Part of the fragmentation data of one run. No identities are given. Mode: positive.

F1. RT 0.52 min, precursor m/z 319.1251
strong (>30%): 319.1259
medium (5-30%): 201.0544
weak (<5%): 84.0508 86.0684 118.0535 126.0286 127.0140 129.0444 130.0590 132.0157 143.0921 148.0386 151.9906 155.0986 166.0625 173.1084 181.0306 185.1450 195.0938 197.1160 200.0921 201.1054 211.0687 213.1486 214.1473 216.0815 217.0178 246.0838 247.9875 285.0799 300.0737 300.1132 302.0840 310.0788 317.1287 317.1635

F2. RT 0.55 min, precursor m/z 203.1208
strong (>30%): 132.0768 157.1113 203.1208
medium (5-30%): 86.0656 185.1113
weak (<5%): 87.0687 129.0277 129.0759 158.0679 158.0979 158.1118 186.1300

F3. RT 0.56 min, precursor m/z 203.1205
strong (>30%): 86.0654 132.0770 157.1111 203.1201
medium (5-30%): 185.1081
weak (<5%): 133.0790

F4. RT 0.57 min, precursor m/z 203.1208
strong (>30%): 86.0656 132.0769 157.1113 203.1212
weak (<5%): 133.0803

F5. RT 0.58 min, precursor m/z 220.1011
strong (>30%): 90.0247 220.1014
medium (5-30%): 86.0659 132.0775 173.1079 184.0775 202.0894
weak (<5%): 97.9932 100.0123 103.0473 114.0381 116.0107 118.0610 124.0501 131.0413 133.0813 142.0634 154.0725 166.0624 174.0877 176.0564 176.0959 185.0794 201.1054 218.0999

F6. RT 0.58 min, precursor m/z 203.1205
strong (>30%): 86.0653 132.0768 157.1107 203.1214
medium (5-30%): 133.0789 156.1179 158.1096
weak (<5%): 156.0439 185.1098

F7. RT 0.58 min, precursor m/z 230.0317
strong (>30%): 184.0219 230.0312
medium (5-30%): 84.0487 114.9950 126.0279 140.0449
weak (<5%): 99.9917 110.0315 117.0414 125.0219 129.0779 130.0019 138.0424 138.9857 146.0042 152.0151 156.0240 158.0708 171.0509 174.1066 178.9827 182.0652 183.0505 184.1120 185.0268 185.0733 185.1447 195.0446 198.0602 199.0205 202.0357 203.0367 212.0830 214.1279 216.1224 219.0070

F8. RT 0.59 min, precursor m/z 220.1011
strong (>30%): 90.0249 220.1009
medium (5-30%): 116.0083 124.0507 132.0764 173.1077 184.0772 202.0888
weak (<5%): 84.0149 85.0330 86.0650 87.0487 97.9934 103.0466 118.0600 128.0836 133.0851 142.0637 144.0799 174.0698 175.0678 201.1040 203.0909

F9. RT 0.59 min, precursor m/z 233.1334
strong (>30%): 187.1242 233.1342
medium (5-30%): 86.0665 132.0772 146.0021 188.1253 192.0141 215.1213
weak (<5%): 75.0309 76.0052 84.0115 84.0491 86.0410 88.0116 108.0541 113.0494 117.0334 126.0273 130.0593 142.0979 145.0062 147.9991 156.0103 161.0194 165.0816 169.1134 179.0965 191.1210 193.0175 196.0802 200.0587 203.0571 211.1024 213.1095 214.0874 215.0258

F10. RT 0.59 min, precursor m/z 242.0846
strong (>30%): 242.0849
medium (5-30%): 180.0802 223.0527 224.0761
weak (<5%): 99.0170 112.0085 112.9945 114.0256 126.0647 127.0183 130.0598 132.0559 136.0126 136.0538 146.0743 147.0257 149.0647 164.0719 165.0723 170.0625 180.0044 183.0910 186.1026 186.9916 187.1270 189.0040 191.9765 198.0985 213.1067 218.0747 220.0207 220.0947 223.0956 225.1230 226.0866 231.0657

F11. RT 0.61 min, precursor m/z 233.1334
strong (>30%): 132.0782 187.1251 233.1339
medium (5-30%): 86.0655 146.0047 192.0141 215.1223
weak (<5%): 79.0216 84.0122 101.0436 120.0521 123.0250 124.0944 125.0039 128.0426 128.9771 129.0493 140.0086 142.1001 144.0322 148.9832 151.9737 156.0749 164.0838 166.0385 171.9232 179.1339 181.0637 186.0197 186.0715 188.1243 202.0940 207.0029 215.8808 218.0310 231.0838

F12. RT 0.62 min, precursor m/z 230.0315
strong (>30%): 184.0222 230.0322
medium (5-30%): 126.0284
weak (<5%): 84.0123 84.0457 97.0721 113.0187 114.9938 115.0151 124.9667 128.1187 129.0410 129.0774 140.0459 150.0312 151.0516 156.0246 156.0488 157.0098 166.0116 183.0408 183.9861 184.0804 185.0215 185.0707 185.9544 187.1250 188.0812 193.8559 201.0901 202.0338 202.0651 214.0148 214.1061 215.0763

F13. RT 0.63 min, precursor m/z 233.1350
strong (>30%): 132.0775 187.1250 233.1353
medium (5-30%): 75.0323 84.0146 86.0651 133.0804 142.0995 146.0021 188.1364 192.0128 215.0809 215.1201 216.1096
weak (<5%): 85.0168 97.9602 100.0452 118.0052 128.0158 138.0461 139.9801 147.0862 168.0806 170.0576 172.0797 173.0489 186.0366 186.0924 187.0601 188.0832 195.9610 210.1131 214.8975 217.1164 226.1112

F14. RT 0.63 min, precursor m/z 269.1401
strong (>30%): 269.1369
medium (5-30%): 169.0745 234.1015 252.0774
weak (<5%): 82.0339 83.0174 84.0524 93.0234 99.0158 104.0020 114.9967 115.0511 121.0431 123.0256 127.0147 137.0413 141.1230 145.0457 151.0966 152.0565 156.0448 161.0741 166.0363 168.0432 175.0411 176.0988 183.1059 194.1142 208.0785 209.0431 209.1098 212.0744 238.1247 251.0824 252.0999 252.1404

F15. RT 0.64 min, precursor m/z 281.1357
strong (>30%): 136.0515 281.1363
medium (5-30%): 83.0172 87.0534 91.0252 101.0418 110.0434 114.0423 119.0210 129.0508 151.0368 157.0516 161.0512 163.0185 165.0305 165.0749 175.1273 181.0358 182.0627 193.8949 202.0626 205.1084 216.1040 216.1243 219.0581 222.0553 223.1470 234.0883 234.8459 235.1324 236.0817 244.0388 247.0469 261.1134 265.0881 265.1393

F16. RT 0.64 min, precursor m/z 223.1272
strong (>30%): 223.1287
medium (5-30%): 83.0184 86.0653 101.0301 120.0539 123.0177 123.0658 124.0696 125.0439 129.0820 159.9521 162.0293 165.0331 179.0966
weak (<5%): 87.0680 91.0254 109.0372 117.8433 121.0355 133.0192 141.9341 148.0067 149.0886 152.9919 162.0476 168.0428 181.0315 182.9463 186.0959 198.1233 200.1205 204.0485 206.0265 206.0744 216.0033 218.1364

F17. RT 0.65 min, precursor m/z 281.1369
strong (>30%): 120.0539 136.0518 182.0623 281.1364
medium (5-30%): 86.0376 102.0327 116.0439 127.0127 132.0401 137.0539 148.0580 159.0853 165.0365 173.0504 179.1186 194.1000 197.0736 207.1583 210.0270 218.0650 234.0780 235.1301 236.1198 240.1047 245.0739 248.0287 255.0083 279.1262
weak (<5%): 123.0290 195.1020 196.0759 209.0639 209.0822 217.2737 228.0241 247.0996

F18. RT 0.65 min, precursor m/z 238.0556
strong (>30%): 120.0546 238.0540
medium (5-30%): 121.0591 126.0655 164.0485 174.0335 192.0470 192.0840 193.1174
weak (<5%): 84.0133 86.0636 129.0758 141.9781 145.0473 180.0083 183.0749 190.9398 219.0952

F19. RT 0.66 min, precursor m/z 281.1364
strong (>30%): 136.0505 281.1372
medium (5-30%): 86.0676 116.0412 119.0224 120.0551 132.0397 137.0529 166.0381 175.0149 182.0634 183.0620 235.1251 279.1159
weak (<5%): 91.0238 110.0333 128.0425 147.0232 163.1006 164.0498 166.0796 195.0928 235.0995 240.9078 252.8126 264.0845 269.0195

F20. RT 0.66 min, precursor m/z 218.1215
strong (>30%): 144.0771 218.1222
medium (5-30%): 98.0679 101.0320 126.0662 132.0755 153.0299 154.0664
weak (<5%): 82.9815 96.0134 103.0456 114.0088 119.0631 123.0513 127.0669 131.0704 134.0379 137.0719 143.9580 145.0837 146.0719 149.0361 150.0651 150.9619 151.0413 157.1077 171.0450 172.0556 177.9947 199.0795 200.0748 201.0035 201.0318 208.0763 209.0562 211.1230

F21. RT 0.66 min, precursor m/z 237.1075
strong (>30%): 120.0542 192.0468 237.1092
medium (5-30%): 121.0609 137.0839 156.0530 164.0493 192.0888 220.0905 227.1261
weak (<5%): 96.0343 99.9610 102.9933 112.0455 116.0452 118.0364 122.0355 135.0027 139.0662 141.0778 147.0508 149.0223 152.0834 159.0000 163.0183 168.0441 173.0377 175.0465 176.0828 183.0139 188.0833 194.1817 204.0835 209.0416 214.1053 227.1018

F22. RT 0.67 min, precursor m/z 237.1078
strong (>30%): 120.0543 192.0467
medium (5-30%): 121.0576 192.0807 237.1087
weak (<5%): 119.0224 123.0402 126.0646 131.0392 132.0547 134.0382 164.0485 176.0468 193.0459 212.9282 220.1066

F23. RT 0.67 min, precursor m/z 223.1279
strong (>30%): 223.1277
medium (5-30%): 84.0496 86.0648 101.0309 120.0540 123.0659 124.0701 125.0452 150.0309
weak (<5%): 80.9997 84.9278 93.0142 104.0045 107.0229 109.0450 112.0137 118.0669 121.0369 132.9886 145.0088 149.0621 152.9754 153.9947 159.9471 162.0341 165.0317 165.0533 176.0947 178.0307 182.8510 188.0540 189.1112 190.0987 194.9946 206.0644 217.1145

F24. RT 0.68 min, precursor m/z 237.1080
strong (>30%): 120.0546 192.0462 237.1063
medium (5-30%): 121.0560 129.0762 162.0331 192.0824 193.0540
weak (<5%): 112.9997 134.0379 136.0168 146.0378 147.0228 149.0264 149.0705 152.0049 164.0161 164.0456 167.0077 173.1058 174.0137 190.0332 191.1040 195.0916 213.0164 214.0385 215.0787 219.0634 219.0915 220.0943 227.1409 232.0358 235.0697

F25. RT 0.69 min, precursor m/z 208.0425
strong (>30%): 162.0330
medium (5-30%): 144.0206 163.0366 190.0303 208.0428

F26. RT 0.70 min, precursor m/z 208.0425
strong (>30%): 162.0331
medium (5-30%): 144.0205 163.0364 190.0309 208.0425

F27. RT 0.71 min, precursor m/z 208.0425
strong (>30%): 162.0331
medium (5-30%): 144.0205 163.0361 190.0308 208.0428

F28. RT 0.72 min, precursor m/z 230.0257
strong (>30%): 230.0256
weak (<5%): 84.0503 85.0020 86.0660 100.0468 105.0422 118.0613 121.0334 129.0261 129.0739 147.0927 148.0154 154.9813 161.0479 166.0640 166.0987 167.9973 169.0283 183.1330 184.0727 185.0326 185.0875 186.0714 196.1115 201.9982 204.0347 208.1209 212.0745 214.1507 215.0748 215.1023

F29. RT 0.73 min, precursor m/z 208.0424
strong (>30%): 162.0331
medium (5-30%): 144.0207 163.0365 190.0306 208.0426

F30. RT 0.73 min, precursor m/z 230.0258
strong (>30%): 230.0269
medium (5-30%): 215.0767
weak (<5%): 80.0175 81.0396 84.0511 86.0659 100.0093 100.0474 110.0437 111.0263 112.0839 124.9648 125.9626 129.0776 130.0616 130.9992 133.0603 138.0130 139.0325 154.0385 165.0709 169.9661 173.0812 179.1561 182.0373 183.0976 194.0240 196.0353 199.1216 200.0610 203.9885 208.0332 210.0932 211.0502 218.0229 220.0667

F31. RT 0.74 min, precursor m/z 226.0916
strong (>30%): 126.0287 162.0310 226.0906
medium (5-30%): 101.0357 122.0335 125.0439 190.0348 199.9850 201.9977 207.0921 208.0945 220.0125
weak (<5%): 81.0368 83.0203 94.9829 96.0369 107.0241 108.0384 134.0363 135.0672 143.9351 144.0565 163.9198 180.0396 182.0982 184.9423 186.0215 190.0602 200.9866 204.0552 205.0358 205.0701 208.0478 217.1098 217.9988 222.0243

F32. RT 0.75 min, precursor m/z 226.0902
strong (>30%): 226.0915
medium (5-30%): 126.0295 162.0337 207.0953 217.9965
weak (<5%): 77.0912 84.0212 96.0517 98.0542 101.0321 128.0808 134.0294 140.0481 144.0232 145.9076 150.9865 151.9811 152.0508 161.0928 164.0820 165.0298 166.0277 166.0626 167.0624 183.0214 184.9464 191.0804 195.9405 199.9833 206.0326 206.7742 208.0404 208.0844 209.0694 210.1081 214.0545

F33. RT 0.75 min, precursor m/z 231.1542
strong (>30%): 86.0657 231.1541
medium (5-30%): 84.0488 118.0592 173.0602 184.0826 200.0517 215.0740
weak (<5%): 87.0676 113.0337 147.0966 166.0415 167.0670 172.0534 185.1445 196.1017 203.0047 212.0292

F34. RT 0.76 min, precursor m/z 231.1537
strong (>30%): 86.0659 231.1536
medium (5-30%): 87.0708 118.0592 215.0761
weak (<5%): 185.1450

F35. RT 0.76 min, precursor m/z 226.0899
strong (>30%): 226.0900
medium (5-30%): 83.0197 101.0308 126.0303 127.0119 207.0931
weak (<5%): 81.0016 82.0352 107.0324 119.9263 121.0639 123.0896 139.9890 152.0490 158.0950 162.0309 164.0984 166.0677 174.0683 182.1348 184.9432 184.9848 189.0775 190.0358 190.0881 199.9870 203.0177 205.0578 208.0760 208.0957 210.1007 211.1323 216.9955 217.0092 218.0976 220.0524

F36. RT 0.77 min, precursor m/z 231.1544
strong (>30%): 86.0655 231.1552
medium (5-30%): 118.0600 215.0743
weak (<5%): 184.1107

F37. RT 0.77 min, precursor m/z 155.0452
strong (>30%): 155.0452
medium (5-30%): 83.9764 97.9604 113.9354 127.9867 136.0169 145.0145 153.0068
weak (<5%): 79.9590 90.0305 110.0087 112.0494 124.9634 134.0344 137.0353 151.0028

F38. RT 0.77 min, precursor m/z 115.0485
strong (>30%): 97.0352 115.0492
medium (5-30%): 98.0394
weak (<5%): 87.0128 90.9950

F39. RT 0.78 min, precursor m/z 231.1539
strong (>30%): 86.0655 231.1541
medium (5-30%): 184.1136 200.0519 215.0747
weak (<5%): 87.0681

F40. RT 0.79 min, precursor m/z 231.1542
strong (>30%): 86.0653 184.1138 231.1542
medium (5-30%): 118.0595 166.1024 215.0761 216.0790
weak (<5%): 87.0688 172.0539 185.1161 194.0987

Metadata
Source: Homo sapiens
MS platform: maXis
Material: feces on swab
Treatment: storage in 100% ethanol
Title: 20200205 FecalKit LCMS Evaluation
